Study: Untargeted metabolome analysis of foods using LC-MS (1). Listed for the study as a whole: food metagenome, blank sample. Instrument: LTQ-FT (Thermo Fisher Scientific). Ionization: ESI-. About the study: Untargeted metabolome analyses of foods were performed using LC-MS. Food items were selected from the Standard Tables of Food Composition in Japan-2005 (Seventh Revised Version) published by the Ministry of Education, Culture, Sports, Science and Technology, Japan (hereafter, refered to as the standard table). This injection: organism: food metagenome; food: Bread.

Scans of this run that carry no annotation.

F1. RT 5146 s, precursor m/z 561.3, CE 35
515.1:999 279.3:532 255.3:228 256.3:78 253.1:67 304.3:32 391.5:22 461.7:19

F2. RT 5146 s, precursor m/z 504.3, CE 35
279.3:999 280.3:502 242.1:25

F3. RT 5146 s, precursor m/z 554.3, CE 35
504.4:999 406.2:39 279.3:35 538.0:23 508.3:16

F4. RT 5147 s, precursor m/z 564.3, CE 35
504.3:999 505.4:33 279.3:12

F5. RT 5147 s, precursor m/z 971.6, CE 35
452.3:999

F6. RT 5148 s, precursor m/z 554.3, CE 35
504.3:999 535.5:36 536.7:33 433.5:23 399.3:17 504.9:13

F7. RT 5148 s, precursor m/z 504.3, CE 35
279.3:999 280.3:321 242.2:20

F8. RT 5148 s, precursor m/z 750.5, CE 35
690.5:999 226.9:144 280.4:42

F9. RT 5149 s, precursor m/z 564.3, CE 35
504.3:999 505.3:87 279.4:12

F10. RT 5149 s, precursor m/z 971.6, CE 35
452.4:999

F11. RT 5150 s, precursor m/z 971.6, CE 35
452.3:999 453.4:391

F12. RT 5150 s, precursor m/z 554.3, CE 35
504.4:999 508.5:102 433.1:100 400.5:31 459.3:28 279.1:24

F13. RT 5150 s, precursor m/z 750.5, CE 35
690.4:999 296.1:31 663.5:18 662.4:14 255.3:13 619.4:13

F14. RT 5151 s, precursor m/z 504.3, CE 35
279.3:999 242.1:19

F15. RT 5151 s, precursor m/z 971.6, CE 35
452.3:999 453.4:418

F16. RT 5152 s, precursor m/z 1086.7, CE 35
745.4:999 962.5:604 421.2:573

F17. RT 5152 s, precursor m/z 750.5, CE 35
690.5:999 712.9:444 623.7:88 663.0:71

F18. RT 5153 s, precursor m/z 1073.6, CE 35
765.3:999

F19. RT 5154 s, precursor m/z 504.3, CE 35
279.2:999 242.2:22

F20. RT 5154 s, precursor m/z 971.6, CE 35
452.3:999 453.3:569

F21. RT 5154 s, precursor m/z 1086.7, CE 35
506.4:999 756.2:980 848.4:539

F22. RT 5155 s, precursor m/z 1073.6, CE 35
939.5:999 763.2:645

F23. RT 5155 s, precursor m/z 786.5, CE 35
699.4:999 419.4:140 283.4:53 415.3:52 417.3:51 437.4:31 281.5:26 279.3:18 435.2:15

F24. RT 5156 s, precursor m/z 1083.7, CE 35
787.4:999 693.1:273 1023.8:218

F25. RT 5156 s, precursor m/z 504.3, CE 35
279.2:999 242.1:23

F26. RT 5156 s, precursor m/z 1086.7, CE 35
1043.3:999 566.7:700 805.5:558 792.5:483

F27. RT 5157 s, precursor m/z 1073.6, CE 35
871.4:999

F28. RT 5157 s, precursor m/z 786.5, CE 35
699.4:999 419.3:137 283.4:61 417.2:48 415.3:41 437.3:38 281.4:28 279.3:23

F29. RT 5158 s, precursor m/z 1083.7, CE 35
771.4:999 639.5:803 403.9:508

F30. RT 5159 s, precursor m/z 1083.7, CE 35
564.2:999 504.3:402 565.4:216 1022.9:102 1024.4:73 615.3:49 505.1:35 833.3:17

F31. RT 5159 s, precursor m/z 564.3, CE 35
506.3:999 505.4:266 504.3:77 281.3:16 279.3:14

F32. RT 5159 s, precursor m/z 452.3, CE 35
255.2:999 196.1:19 214.1:12

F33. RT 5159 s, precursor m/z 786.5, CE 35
699.4:999 419.3:126 283.3:55 417.4:38 437.3:36 415.3:28 279.3:23 281.4:22 435.4:11

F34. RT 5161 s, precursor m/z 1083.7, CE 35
564.2:999 504.4:412 1023.2:151 565.5:75 1024.3:48 1066.5:34 804.0:29 505.4:21 968.4:13

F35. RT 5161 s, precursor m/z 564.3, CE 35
506.4:999 505.5:288 504.4:90 280.4:14

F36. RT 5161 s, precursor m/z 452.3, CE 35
255.2:999 196.1:21 214.1:13

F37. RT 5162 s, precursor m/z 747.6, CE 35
687.6:999 547.4:52 611.1:34 283.4:32 451.3:21 569.6:17

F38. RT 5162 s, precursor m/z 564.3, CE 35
504.3:999 279.4:27

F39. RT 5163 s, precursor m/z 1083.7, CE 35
564.1:999 504.2:613 1024.3:156 1023.2:142 565.4:74 505.3:66

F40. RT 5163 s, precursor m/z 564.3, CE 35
506.4:999 505.5:261 504.5:134 281.3:14

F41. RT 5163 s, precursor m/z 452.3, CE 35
255.3:999 196.1:21 214.1:15

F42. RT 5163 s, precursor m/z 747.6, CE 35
687.7:999 403.1:20 279.2:11

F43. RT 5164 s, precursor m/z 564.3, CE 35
504.3:999 279.3:21

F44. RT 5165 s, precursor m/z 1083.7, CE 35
565.0:999 564.2:474 566.1:188 753.8:154

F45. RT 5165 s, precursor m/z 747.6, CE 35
687.7:999 413.4:32

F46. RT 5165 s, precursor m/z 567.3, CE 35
507.4:999 506.3:226 505.3:173 504.4:20 280.3:13

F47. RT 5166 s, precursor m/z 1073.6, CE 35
1057.7:999 309.3:964 766.4:564

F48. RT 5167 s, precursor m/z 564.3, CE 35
504.3:999 279.4:24

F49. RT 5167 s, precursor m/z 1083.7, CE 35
564.1:999 505.1:758 565.2:593 504.2:538 566.1:454 1041.6:371 330.0:230 787.3:137

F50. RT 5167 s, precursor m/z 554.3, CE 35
504.4:999 506.5:63 505.4:50 539.3:18 537.9:14 509.5:13

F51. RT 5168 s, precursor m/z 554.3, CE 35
505.4:999 504.4:255 284.1:235 405.6:178 359.4:107 441.5:99 519.5:86 299.6:85 537.5:80 307.5:58

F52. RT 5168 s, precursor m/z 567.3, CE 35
507.4:999 506.3:704 505.4:197 504.7:59 280.4:10

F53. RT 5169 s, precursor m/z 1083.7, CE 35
565.2:999 563.9:563 504.4:392 566.6:239 505.7:194

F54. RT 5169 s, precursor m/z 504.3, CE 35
279.3:999 280.2:571 242.2:28

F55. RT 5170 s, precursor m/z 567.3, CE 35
507.4:999 506.3:508 505.5:250 504.5:60 280.3:10

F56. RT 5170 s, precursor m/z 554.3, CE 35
505.3:999 504.5:632 243.1:55 495.5:42

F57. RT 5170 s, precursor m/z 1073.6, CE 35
814.6:999 986.6:821 1002.6:205

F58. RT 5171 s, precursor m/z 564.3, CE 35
504.4:999 505.3:70 279.4:14

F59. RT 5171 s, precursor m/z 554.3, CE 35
504.4:999 525.3:12 518.7:10

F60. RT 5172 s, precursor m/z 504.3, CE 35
279.3:999 280.3:253 242.1:21
